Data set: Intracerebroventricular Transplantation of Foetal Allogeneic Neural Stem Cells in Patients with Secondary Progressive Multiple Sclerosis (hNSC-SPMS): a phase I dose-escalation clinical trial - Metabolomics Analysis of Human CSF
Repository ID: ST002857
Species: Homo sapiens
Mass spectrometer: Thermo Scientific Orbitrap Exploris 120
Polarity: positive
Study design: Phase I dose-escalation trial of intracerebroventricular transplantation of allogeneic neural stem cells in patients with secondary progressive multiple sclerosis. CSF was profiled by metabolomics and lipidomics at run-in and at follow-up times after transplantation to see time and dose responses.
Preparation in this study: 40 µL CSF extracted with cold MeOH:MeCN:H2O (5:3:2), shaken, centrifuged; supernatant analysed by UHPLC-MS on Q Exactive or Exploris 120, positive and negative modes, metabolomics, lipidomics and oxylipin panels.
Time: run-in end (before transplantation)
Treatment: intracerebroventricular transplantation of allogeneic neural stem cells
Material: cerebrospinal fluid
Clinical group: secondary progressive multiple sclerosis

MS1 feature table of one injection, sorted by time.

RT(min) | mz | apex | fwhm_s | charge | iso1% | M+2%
2.06 | 125.096 | 7.0e4 | 2 | - | - | -
2.06 | 787.545 | 6.8e4 | 13 | - | - | -
2.06 | 209.117 | 6.7e4 | 2 | - | - | -
2.06 | 351.214 | 5.6e4 | 8 | - | - | -
2.06 | 780.230 | 5.3e4 | 8 | - | - | -
2.06 | 379.816 | 4.6e4 | 3 | - | - | -
2.06 | 480.157 | 4.5e4 | 3 | - | - | -
2.07 | 302.305 | 6.0e5 | 1 | - | - | -
2.07 | 213.600 | 4.3e5 | 2 | 2 | 25 | -
2.07 | 277.216 | 1.3e5 | 2 | - | - | -
2.07 | 385.167 | 9.9e4 | 1 | - | - | -
2.07 | 185.117 | 9.6e4 | 1 | - | - | -
2.07 | 443.200 | 9.6e4 | 1 | - | - | -
2.07 | 195.138 | 6.2e4 | 7 | - | - | -
2.07 | 636.149 | 5.2e4 | 3 | - | - | -
2.07 | 337.235 | 5.1e4 | 4 | - | - | -
2.07 | 283.190 | 5.0e4 | 8 | - | - | -
2.07 | 339.054 | 4.7e5 | 1 | - | - | -
2.07 | 387.274 | 3.7e5 | 2 | 1 | 21 | -
2.07 | 299.062 | 3.2e5 | 2 | - | - | -
2.07 | 407.346 | 2.0e5 | 8 | - | - | -
2.07 | 318.300 | 1.7e5 | 1 | - | - | -
2.07 | 370.309 | 1.3e5 | 8 | - | - | -
2.07 | 370.992 | 1.2e5 | 1 | - | - | -
2.07 | 565.789 | 1.2e5 | 1 | - | - | -
2.07 | 235.130 | 1.0e5 | 2 | - | - | -
2.07 | 544.346 | 1.0e5 | 1 | - | - | -
2.07 | 340.054 | 9.7e4 | 1 | - | - | -
2.07 | 407.042 | 9.1e4 | 2 | - | - | -
2.07 | 207.511 | 8.0e4 | 1 | - | - | -
2.07 | 743.578 | 6.1e4 | 9 | - | - | -
2.07 | 813.560 | 4.8e4 | 5 | - | - | -
2.07 | 258.279 | 4.0e5 | 1 | - | - | -
2.07 | 406.338 | 2.3e5 | 8 | 2 | 58 | -
2.07 | 361.036 | 2.2e5 | 2 | - | - | -
2.07 | 384.325 | 2.1e5 | 7 | 1 | 21 | -
2.07 | 256.300 | 1.2e5 | 1 | - | - | -
2.07 | 322.078 | 1.0e5 | 2 | - | - | -
2.07 | 741.196 | 8.8e4 | 19 | - | - | -
2.07 | 329.316 | 7.2e4 | 1 | - | - | -
2.07 | 281.051 | 7.1e4 | 2 | - | - | -
2.07 | 241.216 | 5.2e4 | 5 | - | - | -
2.08 | 199.169 | 1.2e5 | 1 | - | - | -
2.08 | 745.595 | 1.0e5 | 12 | - | - | -
2.08 | 790.624 | 8.9e4 | 7 | - | - | -
2.08 | 348.326 | 6.6e4 | 5 | - | - | -
2.08 | 83.060 | 4.9e5 | 1 | - | - | -
2.08 | 758.571 | 1.4e5 | 11 | - | - | -
2.08 | 759.639 | 1.4e5 | 13 | - | - | -
2.08 | 690.159 | 9.1e4 | 7 | - | - | -
2.08 | 338.261 | 5.0e4 | 3 | - | - | -
2.09 | 149.023 | 2.7e5 | 1 | - | - | -
2.09 | 393.330 | 1.6e5 | 6 | - | - | -
2.09 | 371.317 | 1.3e5 | 8 | - | - | -
2.09 | 214.253 | 8.6e4 | 2 | - | - | -
2.09 | 370.811 | 8.4e4 | 6 | - | - | -
2.09 | 346.310 | 6.6e4 | 2 | - | - | -
2.09 | 155.143 | 5.6e4 | 6 | - | - | -
2.09 | 393.298 | 5.1e4 | 6 | - | - | -
2.09 | 195.065 | 3.9e5 | 1 | - | - | -
2.09 | 161.081 | 2.4e5 | 2 | - | - | -
2.09 | 397.333 | 2.0e5 | 8 | - | - | -
2.09 | 407.848 | 1.1e5 | 9 | - | - | -
2.09 | 151.112 | 5.1e4 | 5 | - | - | -
2.10 | 783.069 | 2.3e5 | 5 | 1 | 19 | -
2.10 | 688.162 | 2.0e5 | 5 | 1 | 56 | -
2.10 | 136.022 | 2.0e5 | 1 | - | - | -
2.10 | 693.117 | 1.5e5 | 5 | 1 | 46 | 45
2.10 | 808.077 | 1.1e5 | 5 | - | - | -
2.10 | 405.330 | 7.4e4 | 7 | - | - | -
2.10 | 640.232 | 5.8e4 | 3 | - | - | -
2.10 | 270.316 | 7.7e5 | 1 | 1 | 17 | -
2.10 | 85.076 | 4.7e5 | 1 | - | - | -
2.10 | 113.071 | 4.6e5 | 1 | - | - | -
2.10 | 124.087 | 2.2e5 | 3 | - | - | -
2.10 | 90.008 | 1.3e5 | 1 | - | - | -
2.10 | 99.056 | 1.0e5 | 2 | - | - | -
2.10 | 505.335 | 6.0e4 | 1 | - | - | -
2.10 | 645.187 | 5.9e4 | 7 | - | - | -
2.10 | 400.338 | 5.2e4 | 6 | - | - | -
2.11 | 87.092 | 1.4e5 | 1 | - | - | -
2.11 | 167.107 | 9.5e4 | 2 | - | - | -
2.11 | 211.169 | 9.0e4 | 2 | - | - | -
2.11 | 193.159 | 8.3e4 | 2 | - | - | -
2.11 | 191.164 | 1.3e5 | 1 | - | - | -
2.11 | 799.670 | 1.1e5 | 12 | 1 | 45 | -
2.11 | 718.575 | 8.6e4 | 8 | - | - | -
2.11 | 255.159 | 8.5e4 | 1 | - | - | -
2.11 | 139.112 | 4.7e4 | 4 | - | - | -
2.12 | 876.571 | 7.2e5 | 1 | 1 | 53 | 20
2.12 | 159.969 | 7.1e5 | 1 | - | - | -
2.12 | 304.894 | 6.5e5 | 1 | - | - | -
2.12 | 362.926 | 5.9e5 | 1 | - | - | -
2.12 | 225.043 | 5.8e5 | 1 | - | - | -
2.12 | 811.669 | 5.5e5 | 11 | 1 | 55 | -
2.12 | 768.591 | 5.1e5 | 2 | 1 | 38 | -
2.12 | 294.939 | 5.1e5 | 1 | - | - | -
2.12 | 813.685 | 4.6e5 | 9 | 1 | 49 | 16
2.12 | 430.914 | 4.3e5 | 1 | - | - | -
2.12 | 785.654 | 4.3e5 | 10 | 1 | 49 | -
2.12 | 216.923 | 4.0e5 | 1 | - | - | -
2.12 | 270.978 | 3.9e5 | 1 | - | - | -
2.12 | 833.651 | 3.7e5 | 1 | 1 | 58 | -
2.12 | 180.990 | 3.5e5 | 1 | - | - | -
2.12 | 835.667 | 3.2e5 | 1 | 1 | 54 | -
2.12 | 816.588 | 3.1e5 | 1 | 1 | 55 | -
2.12 | 918.542 | 3.0e5 | 1 | 1 | 66 | -
2.12 | 807.636 | 2.9e5 | 1 | - | - | -
2.12 | 900.571 | 2.9e5 | 1 | 1 | 61 | 30
2.12 | 790.573 | 2.9e5 | 1 | 1 | 43 | -
2.12 | 766.573 | 2.6e5 | 1 | 1 | 52 | -
2.12 | 734.570 | 2.6e5 | 12 | 1 | 56 | 17
2.12 | 753.588 | 2.6e5 | 1 | 1 | 45 | -
2.12 | 756.552 | 2.5e5 | 1 | - | - | -
2.12 | 744.591 | 2.4e5 | 11 | - | - | -
2.12 | 186.981 | 2.3e5 | 1 | - | - | -
2.12 | 794.569 | 2.2e5 | 1 | - | - | -
2.12 | 372.882 | 2.2e5 | 1 | - | - | -
2.12 | 757.622 | 2.1e5 | 11 | 1 | 64 | -
2.12 | 746.607 | 2.0e5 | 11 | 1 | 44 | -
2.12 | 818.604 | 1.9e5 | 1 | 1 | 49 | -
2.12 | 181.988 | 1.9e5 | 1 | - | - | -
2.12 | 297.082 | 1.8e5 | 1 | - | - | -
2.12 | 183.986 | 1.7e5 | 2 | - | - | -
2.12 | 138.995 | 1.7e5 | 1 | - | - | -
2.12 | 792.588 | 1.6e5 | 1 | 1 | 70 | -
2.12 | 770.607 | 1.6e5 | 11 | 1 | 53 | -
2.12 | 440.870 | 1.6e5 | 1 | - | - | -
2.12 | 498.901 | 1.6e5 | 1 | - | - | -
2.12 | 858.599 | 1.6e5 | 1 | - | - | -
2.12 | 218.920 | 1.4e5 | 1 | - | - | -
2.12 | 779.605 | 1.4e5 | 1 | 1 | 52 | -
2.12 | 780.552 | 1.3e5 | 1 | - | - | -
2.12 | 742.575 | 1.3e5 | 8 | - | - | -
2.12 | 781.620 | 1.2e5 | 2 | - | - | -
2.12 | 209.946 | 1.2e5 | 1 | - | - | -
2.12 | 840.526 | 8.3e4 | 2 | - | - | -
2.12 | 831.636 | 7.6e4 | 1 | - | - | -
2.12 | 209.029 | 6.7e4 | 1 | - | - | -
2.12 | 821.651 | 6.5e4 | 1 | - | - | -
2.12 | 820.622 | 6.1e4 | 8 | 1 | 83 | -
2.12 | 848.653 | 5.1e4 | 1 | - | - | -
2.12 | 207.032 | 5.8e5 | 1 | - | - | -
2.12 | 794.607 | 4.1e5 | 8 | 1 | 50 | -
2.12 | 409.162 | 3.3e5 | 1 | - | - | -
2.12 | 731.607 | 3.0e5 | 12 | - | - | -
2.12 | 772.585 | 2.6e5 | 11 | 1 | 44 | -
2.12 | 249.058 | 2.1e5 | 1 | - | - | -
2.12 | 836.618 | 2.1e5 | 9 | - | - | -
2.12 | 796.623 | 1.9e5 | 9 | 1 | 46 | -
2.12 | 944.558 | 1.7e5 | 1 | - | - | -
2.12 | 265.090 | 1.7e5 | 1 | - | - | -
2.12 | 139.963 | 1.5e5 | 1 | - | - | -
2.12 | 809.654 | 1.3e5 | 6 | - | - | -
2.12 | 772.622 | 9.4e4 | 5 | 1 | 43 | -
2.12 | 759.574 | 8.1e4 | 11 | - | - | -
2.12 | 860.510 | 7.6e4 | 2 | - | - | -
2.12 | 838.630 | 6.9e4 | 3 | - | - | -
2.12 | 822.636 | 6.6e4 | 2 | 1 | 64 | -
2.12 | 429.089 | 6.6e4 | 3 | - | - | -
2.12 | 281.106 | 6.4e4 | 1 | - | - | -
2.12 | 371.279 | 5.9e4 | 2 | - | - | -
2.12 | 421.766 | 5.2e4 | 4 | - | - | -
2.13 | 298.111 | 1.3e5 | 2 | - | - | -
2.13 | 151.123 | 1.2e5 | 1 | - | - | -
2.13 | 783.637 | 7.8e4 | 11 | 1 | 52 | -
2.13 | 151.112 | 3.0e5 | 1 | - | - | -
2.13 | 375.212 | 2.9e5 | 1 | - | - | -
2.13 | 109.065 | 2.1e5 | 1 | - | - | -
2.13 | 214.090 | 1.2e5 | 1 | - | - | -
2.13 | 420.792 | 5.6e4 | 4 | - | - | -
2.13 | 151.075 | 5.5e4 | 1 | - | - | -
2.13 | 434.273 | 5.4e4 | 5 | - | - | -
2.13 | 743.195 | 4.9e4 | 8 | - | - | -
2.13 | 75.100 | 4.7e4 | 2 | - | - | -
2.14 | 301.075 | 4.9e5 | 1 | - | - | -
2.14 | 409.256 | 4.4e5 | 2 | 1 | 21 | -
2.14 | 241.074 | 2.4e5 | 1 | - | - | -
2.14 | 209.154 | 2.3e5 | 2 | - | - | -
2.14 | 810.092 | 7.7e4 | 9 | - | - | -
2.14 | 742.196 | 5.5e4 | 17 | - | - | -
2.14 | 185.116 | 5.4e4 | 2 | - | - | -
2.14 | 379.315 | 5.2e4 | 7 | - | - | -
2.14 | 437.194 | 7.3e5 | 1 | - | - | -
2.14 | 415.212 | 4.4e5 | 1 | - | - | -
2.14 | 258.279 | 2.2e5 | 2 | 1 | 16 | -
2.14 | 215.164 | 1.4e5 | 1 | - | - | -
2.14 | 197.154 | 1.2e5 | 1 | - | - | -
2.14 | 384.827 | 8.2e4 | 3 | - | - | -
2.14 | 480.157 | 4.7e4 | 4 | - | - | -
2.14 | 307.188 | 4.5e4 | 2 | - | - | -
2.15 | 299.104 | 6.0e5 | 1 | - | - | -
2.15 | 192.138 | 2.9e5 | 1 | - | - | -
2.15 | 393.330 | 1.2e5 | 4 | - | - | -
2.15 | 90.008 | 1.1e5 | 2 | - | - | -
2.15 | 357.803 | 5.3e4 | 3 | - | - | -
2.15 | 489.071 | 5.6e5 | 2 | 1 | 30 | 24
2.15 | 431.068 | 3.0e5 | 2 | 1 | 29 | 21
2.15 | 344.316 | 7.0e4 | 2 | - | - | -
2.15 | 181.122 | 6.6e4 | 2 | - | - | -
